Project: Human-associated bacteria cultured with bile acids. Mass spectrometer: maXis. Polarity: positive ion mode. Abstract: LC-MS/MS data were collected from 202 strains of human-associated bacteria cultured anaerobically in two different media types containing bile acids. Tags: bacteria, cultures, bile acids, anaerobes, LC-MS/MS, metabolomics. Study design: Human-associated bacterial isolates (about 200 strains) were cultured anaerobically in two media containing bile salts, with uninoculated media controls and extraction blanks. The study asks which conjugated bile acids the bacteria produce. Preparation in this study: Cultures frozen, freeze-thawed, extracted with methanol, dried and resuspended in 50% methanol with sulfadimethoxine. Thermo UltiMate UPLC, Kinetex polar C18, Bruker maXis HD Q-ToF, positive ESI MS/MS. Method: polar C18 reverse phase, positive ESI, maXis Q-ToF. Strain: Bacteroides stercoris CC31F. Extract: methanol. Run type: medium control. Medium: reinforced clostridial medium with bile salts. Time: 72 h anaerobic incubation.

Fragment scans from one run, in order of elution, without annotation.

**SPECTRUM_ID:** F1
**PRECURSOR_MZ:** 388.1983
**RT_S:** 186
m/z & intensità % \\
120.080 & 34 \\
171.148 & 100 \\
172.153 & 17 \\
197.126 & 14 \\
199.145 & 15 \\
297.142 & 58 \\
311.147 & 19 \\
320.144 & 19 \\
345.668 & 14 \\
360.680 & 17 \\
361.662 & 33 \\
368.671 & 38 \\
376.158 & 14 \\
384.660 & 16 \\

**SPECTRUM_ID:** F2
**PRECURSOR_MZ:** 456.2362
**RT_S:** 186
m/z & intensità % \\
116.071 & 5 \\
120.078 & 12 \\
136.076 & 100 \\
137.079 & 25 \\
217.132 & 14 \\
229.154 & 12 \\
230.155 & 5 \\
235.145 & 40 \\
236.147 & 12 \\
237.145 & 5 \\
286.179 & 6 \\
325.166 & 7 \\
405.217 & 6 \\
439.194 & 6 \\

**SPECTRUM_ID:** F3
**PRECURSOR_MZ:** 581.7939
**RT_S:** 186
m/z & intensità % \\
120.083 & 15 \\
171.147 & 31 \\
396.206 & 25 \\
397.216 & 13 \\
410.696 & 20 \\
433.193 & 15 \\
433.696 & 20 \\
482.729 & 15 \\
509.271 & 17 \\
523.749 & 17 \\
532.258 & 77 \\
532.769 & 31 \\
535.268 & 25 \\
581.796 & 100 \\

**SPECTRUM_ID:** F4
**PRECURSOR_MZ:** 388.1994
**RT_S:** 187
m/z & intensità % \\
120.083 & 43 \\
171.148 & 100 \\
177.106 & 32 \\
199.147 & 33 \\
297.137 & 41 \\
311.145 & 39 \\
318.106 & 31 \\
320.147 & 65 \\
361.171 & 32 \\
361.667 & 58 \\
368.671 & 50 \\
369.164 & 35 \\
384.672 & 57 \\
386.178 & 46 \\

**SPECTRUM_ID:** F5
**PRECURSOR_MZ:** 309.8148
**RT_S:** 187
m/z & intensità % \\
86.095 & 72 \\
91.053 & 28 \\
107.043 & 10 \\
129.101 & 11 \\
136.075 & 100 \\
147.050 & 21 \\
207.108 & 9 \\
234.932 & 13 \\
264.094 & 13 \\
275.098 & 9 \\
276.121 & 9 \\
291.109 & 15 \\
296.078 & 11 \\
300.103 & 12 \\

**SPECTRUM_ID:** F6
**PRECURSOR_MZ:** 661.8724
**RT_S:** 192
m/z & intensità % \\
86.098 & 13 \\
101.069 & 9 \\
129.102 & 7 \\
136.074 & 12 \\
148.056 & 7 \\
245.113 & 100 \\
246.115 & 23 \\
297.193 & 8 \\
298.180 & 9 \\
455.270 & 12 \\
468.327 & 7 \\
472.291 & 9 \\
496.314 & 8 \\
583.321 & 10 \\

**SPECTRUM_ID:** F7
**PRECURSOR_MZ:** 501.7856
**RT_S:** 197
m/z & intensità % \\
86.096 & 36 \\
136.074 & 38 \\
137.080 & 14 \\
155.079 & 12 \\
185.165 & 56 \\
213.160 & 40 \\
217.133 & 24 \\
229.154 & 100 \\
230.158 & 16 \\
286.172 & 21 \\
383.234 & 36 \\
384.236 & 12 \\
399.200 & 27 \\
408.193 & 14 \\

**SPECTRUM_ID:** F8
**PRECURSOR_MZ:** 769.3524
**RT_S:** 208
m/z & intensità % \\
84.081 & 20 \\
86.096 & 14 \\
120.083 & 29 \\
129.101 & 15 \\
136.075 & 16 \\
143.081 & 13 \\
171.077 & 16 \\
183.149 & 17 \\
230.113 & 17 \\
268.127 & 15 \\
312.150 & 15 \\
525.233 & 13 \\
672.289 & 26 \\
769.359 & 100 \\

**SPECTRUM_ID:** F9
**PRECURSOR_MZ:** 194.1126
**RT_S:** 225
m/z & intensità % \\
79.055 & 14 \\
83.048 & 8 \\
93.056 & 9 \\
96.939 & 9 \\
98.973 & 11 \\
107.048 & 80 \\
115.005 & 8 \\
117.069 & 10 \\
124.111 & 10 \\
135.043 & 100 \\
135.986 & 11 \\
136.944 & 14 \\
149.099 & 8 \\
172.955 & 9 \\

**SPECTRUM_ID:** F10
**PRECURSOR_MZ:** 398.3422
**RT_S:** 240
m/z & intensità % \\
98.977 & 10 \\
157.095 & 15 \\
169.105 & 11 \\
188.918 & 12 \\
226.159 & 10 \\
236.905 & 10 \\
271.203 & 12 \\
305.014 & 15 \\
326.990 & 10 \\
333.016 & 10 \\
337.012 & 11 \\
353.228 & 10 \\
396.204 & 13 \\
398.345 & 100 \\

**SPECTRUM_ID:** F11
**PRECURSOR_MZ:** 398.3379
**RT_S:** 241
m/z & intensità % \\
125.098 & 8 \\
133.981 & 7 \\
145.065 & 9 \\
178.939 & 8 \\
182.098 & 9 \\
238.886 & 8 \\
243.109 & 7 \\
258.046 & 8 \\
263.864 & 7 \\
270.929 & 9 \\
276.211 & 9 \\
351.962 & 8 \\
396.320 & 10 \\
398.341 & 100 \\

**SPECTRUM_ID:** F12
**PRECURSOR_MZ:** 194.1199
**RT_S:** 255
m/z & intensità % \\
76.930 & 5 \\
77.038 & 3 \\
84.959 & 5 \\
95.049 & 4 \\
98.058 & 9 \\
103.054 & 4 \\
107.049 & 61 \\
119.016 & 4 \\
121.039 & 4 \\
135.044 & 100 \\
136.049 & 11 \\
149.083 & 5 \\
154.074 & 5 \\
168.058 & 3 \\

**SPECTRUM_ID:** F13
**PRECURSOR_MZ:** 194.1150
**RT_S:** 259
m/z & intensità % \\
79.056 & 7 \\
82.940 & 6 \\
84.959 & 5 \\
107.048 & 58 \\
128.029 & 8 \\
135.043 & 100 \\
136.044 & 14 \\
166.947 & 8 \\
171.106 & 9 \\
172.958 & 6 \\
178.134 & 9 \\
194.118 & 21 \\

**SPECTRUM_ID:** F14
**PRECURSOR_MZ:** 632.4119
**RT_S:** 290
m/z & intensità % \\
337.254 & 4 \\
355.263 & 100 \\
356.267 & 23 \\
373.274 & 19 \\
374.276 & 8 \\
410.260 & 2 \\
431.276 & 14 \\
432.281 & 4 \\
447.243 & 13 \\
448.245 & 4 \\
465.252 & 30 \\
466.257 & 9 \\
483.263 & 8 \\
484.262 & 2 \\

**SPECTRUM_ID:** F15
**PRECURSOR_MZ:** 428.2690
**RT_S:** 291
m/z & intensità % \\
145.100 & 3 \\
147.116 & 3 \\
161.133 & 3 \\
213.165 & 5 \\
227.177 & 3 \\
245.154 & 5 \\
247.169 & 3 \\
261.185 & 3 \\
273.183 & 3 \\
337.252 & 4 \\
355.263 & 100 \\
356.266 & 26 \\
373.274 & 7 \\
411.217 & 5 \\

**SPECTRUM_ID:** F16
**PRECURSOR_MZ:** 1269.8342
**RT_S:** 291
m/z & intensità % \\
453.259 & 18 \\
454.261 & 2 \\
471.261 & 1 \\
843.546 & 1 \\
855.539 & 2 \\
856.538 & 3 \\
857.531 & 2 \\
861.546 & 100 \\
862.550 & 52 \\
863.553 & 13 \\
864.571 & 4 \\
879.564 & 3 \\
880.564 & 2 \\

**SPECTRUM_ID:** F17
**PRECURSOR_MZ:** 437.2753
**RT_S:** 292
m/z & intensità % \\
159.132 & 9 \\
313.225 & 10 \\
355.229 & 11 \\
355.263 & 100 \\
356.270 & 18 \\
357.272 & 10 \\
405.152 & 18 \\
407.161 & 9 \\
408.177 & 9 \\
409.178 & 25 \\
427.195 & 16 \\
428.190 & 11 \\
434.288 & 36 \\
435.302 & 9 \\

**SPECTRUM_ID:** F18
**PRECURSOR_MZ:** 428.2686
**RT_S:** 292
m/z & intensità % \\
109.102 & 2 \\
145.101 & 2 \\
147.118 & 4 \\
159.118 & 2 \\
199.148 & 3 \\
213.163 & 5 \\
215.177 & 2 \\
245.152 & 3 \\
337.251 & 4 \\
355.263 & 100 \\
356.267 & 28 \\
357.268 & 5 \\
373.274 & 3 \\
411.222 & 5 \\

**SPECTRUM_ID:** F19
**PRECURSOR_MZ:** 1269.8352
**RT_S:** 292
m/z & intensità % \\
453.259 & 10 \\
454.265 & 4 \\
855.531 & 2 \\
856.534 & 4 \\
857.526 & 4 \\
861.548 & 100 \\
862.548 & 50 \\
863.555 & 14 \\
864.552 & 2 \\
879.550 & 3 \\
880.556 & 2 \\
1269.830 & 2 \\

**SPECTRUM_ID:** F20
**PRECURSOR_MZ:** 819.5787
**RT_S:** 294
m/z & intensità % \\
213.163 & 1 \\
245.154 & 3 \\
319.243 & 2 \\
337.253 & 4 \\
338.257 & 1 \\
355.263 & 100 \\
356.267 & 25 \\
357.269 & 4 \\
373.274 & 45 \\
374.278 & 12 \\
375.282 & 2 \\
391.284 & 1 \\

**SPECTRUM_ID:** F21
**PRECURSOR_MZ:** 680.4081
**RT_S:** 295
m/z & intensità % \\
355.263 & 100 \\
356.267 & 27 \\
373.277 & 41 \\
374.281 & 20 \\
401.249 & 8 \\
410.260 & 10 \\
410.757 & 7 \\
419.265 & 12 \\
428.261 & 8 \\
431.287 & 8 \\
437.774 & 8 \\
447.250 & 9 \\
465.254 & 11 \\
623.909 & 8 \\

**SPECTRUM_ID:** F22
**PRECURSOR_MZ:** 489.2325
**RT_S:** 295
m/z & intensità % \\
80.949 & 29 \\
82.947 & 38 \\
145.100 & 12 \\
319.248 & 20 \\
395.165 & 12 \\
429.230 & 44 \\
431.273 & 40 \\
433.234 & 22 \\
447.243 & 100 \\
448.246 & 13 \\
453.264 & 33 \\
456.256 & 12 \\
465.257 & 81 \\
483.251 & 17 \\

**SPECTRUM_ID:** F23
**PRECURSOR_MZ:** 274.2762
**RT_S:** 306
m/z & intensità % \\
88.075 & 14 \\
102.092 & 12 \\
106.091 & 19 \\
125.095 & 9 \\
158.922 & 19 \\
174.898 & 10 \\
188.965 & 9 \\
192.909 & 10 \\
195.102 & 10 \\
212.234 & 9 \\
232.930 & 8 \\
250.938 & 9 \\
254.233 & 8 \\
274.277 & 100 \\

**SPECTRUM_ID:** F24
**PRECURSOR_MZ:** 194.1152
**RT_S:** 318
m/z & intensità % \\
98.060 & 16 \\
107.048 & 100 \\
108.058 & 11 \\
108.077 & 13 \\
109.942 & 18 \\
121.022 & 12 \\
131.947 & 10 \\
134.058 & 10 \\
135.045 & 98 \\
151.053 & 9 \\
192.111 & 8 \\
194.118 & 22 \\

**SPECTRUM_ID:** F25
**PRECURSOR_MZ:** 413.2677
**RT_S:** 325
m/z & intensità % \\
107.084 & 11 \\
115.977 & 9 \\
138.913 & 12 \\
160.987 & 11 \\
214.916 & 13 \\
268.896 & 11 \\
268.973 & 11 \\
269.034 & 12 \\
283.017 & 11 \\
295.942 & 10 \\
327.999 & 11 \\
342.909 & 10 \\
370.888 & 10 \\
413.265 & 100 \\

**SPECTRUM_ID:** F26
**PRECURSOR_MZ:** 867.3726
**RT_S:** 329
m/z & intensità % \\
80.948 & 6 \\
90.977 & 5 \\
140.047 & 7 \\
158.965 & 7 \\
217.077 & 5 \\
367.206 & 7 \\
416.937 & 6 \\
437.182 & 7 \\
453.167 & 100 \\
454.174 & 34 \\
455.175 & 20 \\
488.829 & 6 \\
581.831 & 5 \\
621.986 & 7 \\

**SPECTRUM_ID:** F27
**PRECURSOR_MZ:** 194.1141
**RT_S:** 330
m/z & intensità % \\
81.070 & 7 \\
95.048 & 9 \\
107.050 & 56 \\
108.053 & 10 \\
120.038 & 9 \\
135.044 & 100 \\
136.048 & 16 \\
138.836 & 6 \\
148.898 & 9 \\
175.027 & 11 \\
182.925 & 5 \\
194.115 & 7 \\

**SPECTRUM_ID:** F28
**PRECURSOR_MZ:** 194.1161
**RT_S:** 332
m/z & intensità % \\
77.034 & 6 \\
90.903 & 5 \\
98.986 & 11 \\
105.068 & 7 \\
107.048 & 98 \\
121.029 & 12 \\
124.088 & 14 \\
131.002 & 6 \\
135.044 & 100 \\
143.975 & 6 \\
149.047 & 8 \\
191.058 & 8 \\
194.118 & 16 \\

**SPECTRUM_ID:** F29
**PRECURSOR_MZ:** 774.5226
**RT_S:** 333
m/z & intensità % \\
112.091 & 6 \\
153.063 & 5 \\
157.081 & 14 \\
226.951 & 12 \\
227.949 & 5 \\
310.858 & 5 \\
406.836 & 5 \\
437.191 & 100 \\
437.668 & 5 \\
438.196 & 33 \\
439.201 & 18 \\
537.284 & 5 \\
577.317 & 5 \\
658.341 & 5 \\

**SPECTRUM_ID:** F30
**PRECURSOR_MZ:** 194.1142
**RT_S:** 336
m/z & intensità % \\
77.038 & 17 \\
95.049 & 11 \\
102.970 & 8 \\
107.048 & 68 \\
108.052 & 14 \\
133.067 & 12 \\
134.087 & 9 \\
134.946 & 14 \\
135.045 & 100 \\
136.049 & 17 \\
139.041 & 16 \\
149.080 & 10 \\
149.111 & 11 \\
194.113 & 18 \\

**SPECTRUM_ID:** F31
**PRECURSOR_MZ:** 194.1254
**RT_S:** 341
m/z & intensità % \\
98.059 & 9 \\
102.970 & 4 \\
105.072 & 4 \\
107.050 & 59 \\
108.044 & 5 \\
120.953 & 5 \\
128.049 & 5 \\
135.045 & 100 \\
136.045 & 9 \\
136.065 & 5 \\
136.961 & 5 \\
137.056 & 6 \\
137.133 & 4 \\
167.124 & 7 \\

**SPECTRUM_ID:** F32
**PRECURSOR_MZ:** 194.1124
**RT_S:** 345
m/z & intensità % \\
76.929 & 7 \\
79.055 & 6 \\
98.057 & 7 \\
105.030 & 9 \\
107.049 & 53 \\
108.052 & 6 \\
117.058 & 8 \\
124.089 & 7 \\
135.044 & 100 \\
136.045 & 14 \\
136.083 & 8 \\
137.040 & 7 \\
147.062 & 6 \\
194.116 & 14 \\

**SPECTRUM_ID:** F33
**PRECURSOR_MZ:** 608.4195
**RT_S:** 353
m/z & intensità % \\
163.149 & 5 \\
215.179 & 4 \\
339.270 & 6 \\
357.278 & 100 \\
358.282 & 27 \\
359.286 & 6 \\
412.274 & 5 \\
413.237 & 4 \\
431.247 & 16 \\
449.257 & 28 \\
450.265 & 5 \\
467.270 & 11 \\
468.272 & 6 \\
608.419 & 4 \\

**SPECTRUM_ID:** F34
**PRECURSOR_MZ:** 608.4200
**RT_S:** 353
m/z & intensità % \\
147.118 & 3 \\
357.279 & 100 \\
358.282 & 35 \\
359.287 & 4 \\
403.267 & 7 \\
403.771 & 5 \\
412.275 & 5 \\
431.246 & 14 \\
432.249 & 4 \\
449.256 & 26 \\
450.266 & 4 \\
467.266 & 12 \\
468.273 & 5 \\
608.420 & 3 \\

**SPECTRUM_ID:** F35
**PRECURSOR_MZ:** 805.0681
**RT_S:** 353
m/z & intensità % \\
357.279 & 3 \\
415.282 & 100 \\
416.286 & 22 \\
417.290 & 2 \\
433.293 & 18 \\
434.296 & 4 \\
608.421 & 3 \\
608.922 & 2 \\
609.422 & 1 \\

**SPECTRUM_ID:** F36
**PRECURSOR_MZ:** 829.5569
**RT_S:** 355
m/z & intensità % \\
357.285 & 8 \\
415.282 & 11 \\
416.289 & 7 \\
433.296 & 4 \\
434.289 & 4 \\
437.192 & 42 \\
437.264 & 100 \\
438.197 & 22 \\
438.269 & 31 \\
439.279 & 3 \\
455.279 & 8 \\
628.397 & 3 \\
757.511 & 3 \\
829.561 & 43 \\

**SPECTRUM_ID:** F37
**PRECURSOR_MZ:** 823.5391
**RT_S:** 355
m/z & intensità % \\
411.197 & 5 \\
415.290 & 18 \\
416.287 & 6 \\
429.125 & 5 \\
431.250 & 14 \\
437.191 & 21 \\
437.262 & 46 \\
450.265 & 6 \\
467.264 & 9 \\
627.394 & 35 \\
627.896 & 21 \\
628.393 & 13 \\
628.889 & 6 \\
823.543 & 100 \\

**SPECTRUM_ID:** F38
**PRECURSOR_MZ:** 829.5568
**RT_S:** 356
m/z & intensità % \\
415.282 & 18 \\
416.282 & 7 \\
432.261 & 3 \\
437.193 & 47 \\
437.263 & 100 \\
438.208 & 7 \\
438.269 & 28 \\
439.273 & 2 \\
455.283 & 3 \\
633.409 & 4 \\
633.902 & 3 \\
757.509 & 6 \\
775.532 & 2 \\
829.566 & 28 \\

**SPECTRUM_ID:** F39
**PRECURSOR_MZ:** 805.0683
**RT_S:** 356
m/z & intensità % \\
357.279 & 3 \\
415.282 & 100 \\
416.286 & 23 \\
417.288 & 3 \\
433.292 & 18 \\
434.296 & 4 \\
608.420 & 2 \\
608.920 & 2 \\

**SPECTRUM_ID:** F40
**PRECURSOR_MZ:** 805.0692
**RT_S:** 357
m/z & intensità % \\
357.279 & 3 \\
415.282 & 100 \\
416.285 & 22 \\
417.288 & 2 \\
433.293 & 17 \\
434.298 & 4 \\
608.420 & 2 \\
608.922 & 2 \\
609.425 & 1 \\

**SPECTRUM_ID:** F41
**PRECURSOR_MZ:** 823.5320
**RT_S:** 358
m/z & intensità % \\
415.286 & 14 \\
431.253 & 29 \\
432.257 & 10 \\
437.194 & 10 \\
437.263 & 100 \\
438.271 & 7 \\
449.259 & 53 \\
450.260 & 8 \\
450.280 & 9 \\
467.267 & 25 \\
609.374 & 10 \\
627.893 & 7 \\
628.903 & 7 \\
823.538 & 94 \\

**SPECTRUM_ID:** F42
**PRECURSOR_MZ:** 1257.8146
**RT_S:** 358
m/z & intensità % \\
415.286 & 2 \\
437.267 & 3 \\
473.242 & 100 \\
474.166 & 2 \\
474.240 & 19 \\
475.237 & 24 \\
476.244 & 8 \\
829.562 & 4 \\
830.556 & 3 \\
850.039 & 2 \\
851.551 & 3 \\
865.532 & 7 \\
866.544 & 4 \\
868.514 & 2 \\

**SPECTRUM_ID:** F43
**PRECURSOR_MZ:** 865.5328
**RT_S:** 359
m/z & intensità % \\
80.948 & 30 \\
230.117 & 7 \\
304.170 & 7 \\
416.294 & 8 \\
437.265 & 17 \\
451.002 & 7 \\
473.170 & 7 \\
473.248 & 100 \\
474.249 & 29 \\
475.243 & 71 \\
476.249 & 17 \\
505.251 & 8 \\
609.386 & 7 \\
797.426 & 10 \\

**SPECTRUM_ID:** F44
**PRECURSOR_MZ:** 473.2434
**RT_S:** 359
m/z & intensità % \\
80.948 & 48 \\
140.065 & 22 \\
184.075 & 20 \\
195.067 & 12 \\
250.175 & 13 \\
403.190 & 12 \\
415.282 & 100 \\
416.286 & 16 \\
431.252 & 52 \\
433.292 & 15 \\
437.262 & 21 \\
449.255 & 26 \\
450.810 & 13 \\
453.261 & 13 \\

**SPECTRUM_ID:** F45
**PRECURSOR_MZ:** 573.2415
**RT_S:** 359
m/z & intensità % \\
230.925 & 5 \\
431.248 & 8 \\
437.262 & 100 \\
438.267 & 37 \\
449.255 & 5 \\
451.256 & 4 \\
455.275 & 4 \\
505.245 & 13 \\
506.247 & 7 \\
517.243 & 5 \\
532.191 & 5 \\
544.814 & 5 \\
549.182 & 5 \\
573.234 & 10 \\

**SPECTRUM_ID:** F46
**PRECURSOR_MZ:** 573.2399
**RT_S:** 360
m/z & intensità % \\
200.950 & 7 \\
294.937 & 8 \\
303.114 & 9 \\
331.179 & 7 \\
372.915 & 8 \\
415.279 & 6 \\
424.167 & 6 \\
437.191 & 11 \\
437.263 & 100 \\
438.266 & 45 \\
440.808 & 7 \\
505.250 & 17 \\
506.259 & 6 \\
571.249 & 6 \\

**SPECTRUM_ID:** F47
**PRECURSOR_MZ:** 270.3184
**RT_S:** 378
m/z & intensità % \\
86.059 & 14 \\
130.960 & 7 \\
135.116 & 9 \\
150.032 & 11 \\
170.184 & 12 \\
186.217 & 12 \\
195.080 & 12 \\
254.249 & 9 \\
270.316 & 100 \\

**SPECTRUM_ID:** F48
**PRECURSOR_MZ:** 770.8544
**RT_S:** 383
m/z & intensità % \\
90.976 & 26 \\
140.068 & 11 \\
158.967 & 22 \\
159.968 & 14 \\
184.078 & 11 \\
189.051 & 17 \\
200.949 & 17 \\
226.950 & 86 \\
227.966 & 14 \\
362.931 & 12 \\
430.842 & 15 \\
437.193 & 100 \\
438.184 & 17 \\
629.572 & 11 \\

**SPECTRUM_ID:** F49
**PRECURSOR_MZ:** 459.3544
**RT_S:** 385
m/z & intensità % \\
122.065 & 63 \\
128.954 & 71 \\
165.088 & 82 \\
184.883 & 39 \\
190.043 & 94 \\
250.919 & 63 \\
256.258 & 55 \\
269.806 & 65 \\
311.297 & 76 \\
313.163 & 96 \\
361.329 & 55 \\
369.118 & 53 \\
384.706 & 100 \\
394.302 & 80 \\

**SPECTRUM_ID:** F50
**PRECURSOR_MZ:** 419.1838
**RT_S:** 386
m/z & intensità % \\
78.987 & 9 \\
90.975 & 11 \\
109.105 & 12 \\
128.952 & 22 \\
199.146 & 10 \\
218.923 & 9 \\
236.087 & 8 \\
285.111 & 9 \\
339.000 & 12 \\
351.257 & 11 \\
383.121 & 10 \\
394.287 & 10 \\
417.294 & 10 \\
419.181 & 100 \\

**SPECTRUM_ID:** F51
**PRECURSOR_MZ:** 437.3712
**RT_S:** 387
m/z & intensità % \\
122.961 & 51 \\
128.954 & 81 \\
143.085 & 46 \\
155.069 & 41 \\
176.022 & 48 \\
184.889 & 79 \\
223.191 & 45 \\
239.090 & 39 \\
251.167 & 54 \\
252.880 & 95 \\
269.215 & 60 \\
376.335 & 49 \\
385.305 & 100 \\
420.346 & 43 \\

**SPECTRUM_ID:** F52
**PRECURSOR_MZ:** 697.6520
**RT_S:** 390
m/z & intensità % \\
156.986 & 3 \\
184.074 & 3 \\
226.953 & 20 \\
242.936 & 4 \\
324.885 & 3 \\
359.228 & 3 \\
360.323 & 100 \\
361.327 & 34 \\
362.332 & 3 \\
394.900 & 8 \\
430.923 & 3 \\
485.790 & 3 \\
518.923 & 4 \\
694.465 & 3 \\

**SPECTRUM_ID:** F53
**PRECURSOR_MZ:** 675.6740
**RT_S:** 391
m/z & intensità % \\
82.062 & 7 \\
86.062 & 6 \\
109.103 & 14 \\
128.952 & 10 \\
200.953 & 100 \\
226.946 & 12 \\
264.935 & 8 \\
303.279 & 6 \\
304.305 & 6 \\
305.313 & 7 \\
336.926 & 18 \\
338.336 & 18 \\
400.177 & 6 \\
435.323 & 8 \\

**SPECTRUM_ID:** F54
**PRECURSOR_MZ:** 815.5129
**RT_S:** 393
m/z & intensità % \\
158.965 & 12 \\
180.112 & 5 \\
184.074 & 100 \\
200.952 & 37 \\
204.895 & 5 \\
216.919 & 5 \\
226.953 & 15 \\
283.047 & 5 \\
323.206 & 5 \\
336.929 & 15 \\
344.880 & 5 \\
360.317 & 5 \\
608.773 & 5 \\
815.514 & 24 \\

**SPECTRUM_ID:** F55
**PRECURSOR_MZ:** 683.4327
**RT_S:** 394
m/z & intensità % \\
90.977 & 12 \\
119.090 & 11 \\
158.962 & 8 \\
174.959 & 14 \\
195.051 & 8 \\
200.956 & 11 \\
213.049 & 8 \\
216.929 & 12 \\
263.157 & 8 \\
280.926 & 8 \\
343.135 & 9 \\
426.764 & 10 \\
646.161 & 10 \\
683.432 & 100 \\

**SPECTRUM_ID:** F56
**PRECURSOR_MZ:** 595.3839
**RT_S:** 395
m/z & intensità % \\
90.975 & 14 \\
184.895 & 10 \\
200.958 & 10 \\
252.877 & 21 \\
313.317 & 6 \\
320.856 & 13 \\
346.777 & 7 \\
389.176 & 6 \\
416.894 & 13 \\
437.205 & 9 \\
455.753 & 8 \\
479.117 & 6 \\
592.298 & 6 \\
595.379 & 100 \\

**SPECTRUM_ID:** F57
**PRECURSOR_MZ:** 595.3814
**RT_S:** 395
m/z & intensità % \\
159.000 & 4 \\
184.887 & 27 \\
200.951 & 5 \\
213.057 & 5 \\
252.878 & 13 \\
315.189 & 4 \\
320.868 & 9 \\
320.996 & 4 \\
321.872 & 7 \\
322.160 & 4 \\
352.907 & 5 \\
503.145 & 5 \\
593.454 & 4 \\
595.383 & 100 \\

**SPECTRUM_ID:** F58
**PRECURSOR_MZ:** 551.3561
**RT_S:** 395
m/z & intensità % \\
105.069 & 7 \\
140.066 & 7 \\
158.965 & 6 \\
204.987 & 7 \\
284.844 & 7 \\
309.243 & 9 \\
349.307 & 6 \\
356.211 & 8 \\
365.140 & 6 \\
378.337 & 8 \\
465.252 & 8 \\
533.401 & 6 \\
549.503 & 8 \\
551.352 & 100 \\

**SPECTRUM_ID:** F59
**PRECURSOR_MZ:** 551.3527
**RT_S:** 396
m/z & intensità % \\
81.077 & 12 \\
83.059 & 9 \\
90.927 & 8 \\
120.082 & 10 \\
174.959 & 10 \\
226.951 & 9 \\
269.298 & 9 \\
300.128 & 9 \\
312.827 & 8 \\
328.841 & 9 \\
428.945 & 8 \\
437.259 & 11 \\
471.284 & 9 \\
551.355 & 100 \\

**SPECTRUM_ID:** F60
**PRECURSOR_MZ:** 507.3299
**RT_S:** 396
m/z & intensità % \\
117.088 & 9 \\
128.950 & 8 \\
133.102 & 7 \\
184.888 & 14 \\
185.133 & 8 \\
230.118 & 8 \\
268.857 & 8 \\
303.792 & 8 \\
328.263 & 7 \\
423.680 & 7 \\
437.178 & 8 \\
439.193 & 8 \\
439.275 & 10 \\
507.327 & 100 \\

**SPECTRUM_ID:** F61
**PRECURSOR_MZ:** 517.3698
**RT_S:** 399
m/z & intensità % \\
85.101 & 9 \\
128.954 & 28 \\
174.951 & 9 \\
175.032 & 24 \\
184.885 & 10 \\
224.881 & 19 \\
245.150 & 9 \\
292.858 & 10 \\
310.844 & 12 \\
385.197 & 9 \\
405.280 & 10 \\
459.331 & 10 \\
514.812 & 10 \\
517.375 & 100 \\

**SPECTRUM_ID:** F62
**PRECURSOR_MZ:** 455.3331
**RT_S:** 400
m/z & intensità % \\
165.081 & 9 \\
184.886 & 10 \\
190.165 & 10 \\
214.073 & 7 \\
252.875 & 7 \\
256.229 & 8 \\
261.123 & 8 \\
281.186 & 10 \\
312.304 & 8 \\
320.864 & 7 \\
361.104 & 5 \\
381.335 & 11 \\
387.231 & 6 \\
455.335 & 100 \\

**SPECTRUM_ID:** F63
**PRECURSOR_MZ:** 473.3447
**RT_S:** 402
m/z & intensità % \\
90.975 & 7 \\
112.034 & 8 \\
117.070 & 8 \\
123.947 & 9 \\
132.102 & 7 \\
200.950 & 39 \\
201.948 & 8 \\
212.240 & 9 \\
213.056 & 15 \\
226.870 & 12 \\
303.080 & 7 \\
325.264 & 7 \\
430.253 & 7 \\
473.343 & 100 \\

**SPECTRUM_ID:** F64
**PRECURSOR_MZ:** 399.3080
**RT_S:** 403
m/z & intensità % \\
171.008 & 7 \\
285.822 & 7 \\
315.161 & 8 \\
337.211 & 9 \\
341.208 & 9 \\
399.304 & 100 \\

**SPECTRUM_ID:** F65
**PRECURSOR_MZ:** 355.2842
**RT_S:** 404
m/z & intensità % \\
90.974 & 65 \\
96.995 & 76 \\
107.089 & 100 \\
113.043 & 65 \\
119.053 & 67 \\
143.080 & 69 \\
158.964 & 78 \\
163.146 & 75 \\
171.122 & 71 \\
184.891 & 78 \\
242.846 & 84 \\
285.820 & 65 \\
308.056 & 67 \\
313.207 & 71 \\

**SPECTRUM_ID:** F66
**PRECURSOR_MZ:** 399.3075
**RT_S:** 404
m/z & intensità % \\
91.053 & 7 \\
121.100 & 7 \\
128.956 & 13 \\
164.920 & 5 \\
167.030 & 5 \\
184.861 & 6 \\
203.069 & 7 \\
276.154 & 9 \\
287.122 & 5 \\
311.293 & 7 \\
342.098 & 11 \\
399.304 & 100 \\

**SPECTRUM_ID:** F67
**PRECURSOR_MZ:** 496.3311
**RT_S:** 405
m/z & intensità % \\
83.049 & 8 \\
83.062 & 17 \\
90.977 & 85 \\
109.101 & 8 \\
124.116 & 8 \\
158.963 & 59 \\
184.882 & 11 \\
226.951 & 100 \\
230.244 & 8 \\
332.070 & 11 \\
358.146 & 9 \\
488.403 & 9 \\
494.129 & 9 \\
494.273 & 12 \\

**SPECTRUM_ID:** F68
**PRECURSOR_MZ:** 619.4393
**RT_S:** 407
m/z & intensità % \\
125.991 & 9 \\
331.952 & 16 \\
351.960 & 15 \\
393.972 & 17 \\
413.977 & 15 \\
455.984 & 13 \\
475.996 & 31 \\
477.985 & 34 \\
478.984 & 10 \\
540.006 & 100 \\
558.012 & 57 \\
616.168 & 15 \\
617.185 & 14 \\
619.441 & 36 \\

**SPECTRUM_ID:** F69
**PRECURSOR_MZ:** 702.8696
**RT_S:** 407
m/z & intensità % \\
158.968 & 23 \\
161.017 & 5 \\
226.879 & 15 \\
226.952 & 100 \\
227.958 & 5 \\
294.867 & 5 \\
294.933 & 4 \\
343.239 & 5 \\
362.847 & 6 \\
362.928 & 22 \\
363.853 & 5 \\
370.892 & 5 \\
559.368 & 5 \\
616.183 & 6 \\

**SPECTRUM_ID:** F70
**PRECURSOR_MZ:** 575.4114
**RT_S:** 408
m/z & intensità % \\
175.039 & 6 \\
178.089 & 5 \\
184.893 & 10 \\
200.959 & 15 \\
240.919 & 6 \\
262.197 & 6 \\
301.205 & 5 \\
360.222 & 6 \\
384.165 & 6 \\
437.183 & 9 \\
437.292 & 15 \\
572.848 & 8 \\
573.399 & 6 \\
575.417 & 100 \\

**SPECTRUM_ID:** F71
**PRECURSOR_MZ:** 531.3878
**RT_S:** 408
m/z & intensità % \\
90.976 & 28 \\
120.988 & 8 \\
158.964 & 10 \\
167.997 & 6 \\
200.905 & 5 \\
200.955 & 8 \\
207.095 & 6 \\
226.954 & 9 \\
256.259 & 8 \\
283.190 & 7 \\
283.264 & 32 \\
284.267 & 15 \\
307.109 & 5 \\
531.388 & 100 \\

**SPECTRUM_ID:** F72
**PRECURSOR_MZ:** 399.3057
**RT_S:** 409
m/z & intensità % \\
109.101 & 8 \\
128.957 & 9 \\
167.106 & 5 \\
213.059 & 6 \\
247.889 & 3 \\
256.269 & 5 \\
261.074 & 3 \\
287.091 & 6 \\
397.217 & 4 \\
399.308 & 100 \\

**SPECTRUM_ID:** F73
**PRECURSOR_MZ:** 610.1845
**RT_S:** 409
m/z & intensità % \\
149.045 & 10 \\
158.964 & 7 \\
200.952 & 100 \\
221.084 & 7 \\
226.947 & 5 \\
239.094 & 14 \\
281.052 & 10 \\
285.012 & 7 \\
299.059 & 8 \\
336.925 & 5 \\
355.067 & 23 \\
356.071 & 8 \\
357.072 & 13 \\
415.034 & 5 \\

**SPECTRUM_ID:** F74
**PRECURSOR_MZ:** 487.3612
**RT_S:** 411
m/z & intensità % \\
80.947 & 8 \\
112.116 & 7 \\
125.092 & 5 \\
158.961 & 5 \\
166.946 & 5 \\
246.242 & 11 \\
255.228 & 9 \\
283.256 & 4 \\
285.813 & 5 \\
311.284 & 8 \\
484.471 & 10 \\
485.109 & 7 \\
485.371 & 5 \\
487.359 & 100 \\

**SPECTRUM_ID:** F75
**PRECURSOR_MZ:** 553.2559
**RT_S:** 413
m/z & intensità % \\
83.063 & 8 \\
128.956 & 7 \\
158.964 & 6 \\
216.915 & 6 \\
226.953 & 11 \\
298.358 & 7 \\
313.273 & 6 \\
339.156 & 13 \\
405.329 & 6 \\
419.185 & 31 \\
537.177 & 7 \\
550.629 & 65 \\
551.629 & 34 \\
553.258 & 100 \\

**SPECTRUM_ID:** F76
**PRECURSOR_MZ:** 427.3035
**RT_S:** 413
m/z & intensità % \\
90.976 & 100 \\
121.027 & 7 \\
132.983 & 5 \\
158.964 & 87 \\
177.167 & 6 \\
184.888 & 19 \\
226.950 & 19 \\
288.189 & 5 \\
315.119 & 9 \\
317.144 & 12 \\
357.144 & 16 \\
362.423 & 7 \\
425.296 & 8 \\
427.303 & 72 \\

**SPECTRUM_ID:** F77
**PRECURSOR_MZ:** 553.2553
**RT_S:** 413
m/z & intensità % \\
90.976 & 4 \\
158.966 & 2 \\
184.892 & 3 \\
216.943 & 2 \\
262.032 & 2 \\
268.294 & 2 \\
299.066 & 3 \\
313.199 & 2 \\
419.183 & 6 \\
505.255 & 2 \\
510.254 & 2 \\
550.634 & 16 \\
551.628 & 8 \\
553.256 & 100 \\

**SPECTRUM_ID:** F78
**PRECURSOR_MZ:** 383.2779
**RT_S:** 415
m/z & intensità % \\
95.035 & 10 \\
116.050 & 9 \\
126.065 & 10 \\
132.987 & 7 \\
179.070 & 5 \\
242.005 & 10 \\
248.986 & 7 \\
309.245 & 5 \\
317.202 & 4 \\
323.176 & 6 \\
381.189 & 8 \\
383.275 & 100 \\

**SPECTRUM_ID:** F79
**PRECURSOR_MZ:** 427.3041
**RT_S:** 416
m/z & intensità % \\
80.949 & 6 \\
90.976 & 100 \\
91.981 & 6 \\
121.103 & 5 \\
127.113 & 5 \\
158.964 & 67 \\
182.899 & 9 \\
223.913 & 7 \\
226.950 & 41 \\
289.164 & 7 \\
357.148 & 10 \\
424.886 & 5 \\
425.282 & 34 \\
427.303 & 79 \\

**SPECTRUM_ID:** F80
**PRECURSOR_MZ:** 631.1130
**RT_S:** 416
m/z & intensità % \\
158.962 & 80 \\
174.948 & 11 \\
200.952 & 13 \\
218.130 & 10 \\
226.951 & 100 \\
237.066 & 10 \\
242.945 & 10 \\
288.199 & 13 \\
294.865 & 16 \\
295.919 & 11 \\
357.160 & 10 \\
363.142 & 10 \\
377.322 & 13 \\
629.462 & 16 \\

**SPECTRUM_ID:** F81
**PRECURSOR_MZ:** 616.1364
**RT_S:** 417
m/z & intensità % \\
167.057 & 11 \\
222.086 & 14 \\
241.092 & 12 \\
287.010 & 13 \\
299.059 & 17 \\
301.056 & 15 \\
305.021 & 11 \\
355.070 & 14 \\
356.077 & 15 \\
357.069 & 43 \\
358.081 & 22 \\
420.996 & 14 \\
557.161 & 12 \\
616.140 & 100 \\

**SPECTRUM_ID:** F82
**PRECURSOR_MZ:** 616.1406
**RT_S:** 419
m/z & intensità % \\
75.042 & 22 \\
223.080 & 19 \\
239.094 & 28 \\
240.090 & 26 \\
241.094 & 15 \\
283.046 & 18 \\
285.015 & 23 \\
287.003 & 17 \\
288.008 & 25 \\
301.059 & 27 \\
355.068 & 17 \\
357.066 & 32 \\
358.066 & 34 \\
616.138 & 100 \\

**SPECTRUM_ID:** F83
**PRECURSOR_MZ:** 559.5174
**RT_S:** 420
m/z & intensità % \\
90.977 & 7 \\
93.015 & 9 \\
158.961 & 10 \\
216.939 & 10 \\
219.059 & 8 \\
222.980 & 11 \\
226.952 & 10 \\
240.232 & 7 \\
283.264 & 15 \\
284.813 & 8 \\
311.301 & 19 \\
357.147 & 22 \\
425.142 & 11 \\
559.522 & 100 \\

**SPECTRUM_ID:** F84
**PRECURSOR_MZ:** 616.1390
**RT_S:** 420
m/z & intensità % \\
239.094 & 11 \\
241.097 & 14 \\
286.008 & 9 \\
287.008 & 21 \\
288.005 & 9 \\
299.067 & 15 \\
300.068 & 10 \\
302.063 & 14 \\
356.066 & 28 \\
357.065 & 22 \\
358.069 & 34 \\
359.072 & 18 \\
613.356 & 9 \\
616.138 & 100 \\

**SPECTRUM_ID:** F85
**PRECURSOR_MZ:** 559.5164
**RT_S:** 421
m/z & intensità % \\
90.975 & 8 \\
200.951 & 11 \\
216.921 & 17 \\
218.919 & 7 \\
226.951 & 15 \\
243.948 & 7 \\
283.267 & 22 \\
311.295 & 31 \\
312.292 & 16 \\
357.146 & 10 \\
437.266 & 9 \\
557.442 & 8 \\
557.542 & 11 \\
559.515 & 100 \\

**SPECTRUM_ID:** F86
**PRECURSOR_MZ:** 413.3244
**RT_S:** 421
m/z & intensità % \\
90.978 & 6 \\
103.011 & 3 \\
119.085 & 5 \\
123.080 & 6 \\
158.963 & 5 \\
216.914 & 3 \\
327.187 & 5 \\
345.237 & 5 \\
371.162 & 12 \\
396.413 & 4 \\
413.327 & 100 \\

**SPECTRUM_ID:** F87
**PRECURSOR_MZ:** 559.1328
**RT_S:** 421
m/z & intensità % \\
90.977 & 11 \\
128.951 & 7 \\
158.965 & 14 \\
160.970 & 6 \\
216.919 & 13 \\
218.917 & 11 \\
226.949 & 10 \\
238.940 & 6 \\
250.176 & 7 \\
283.263 & 24 \\
311.295 & 21 \\
312.300 & 14 \\
357.150 & 21 \\
559.133 & 100 \\
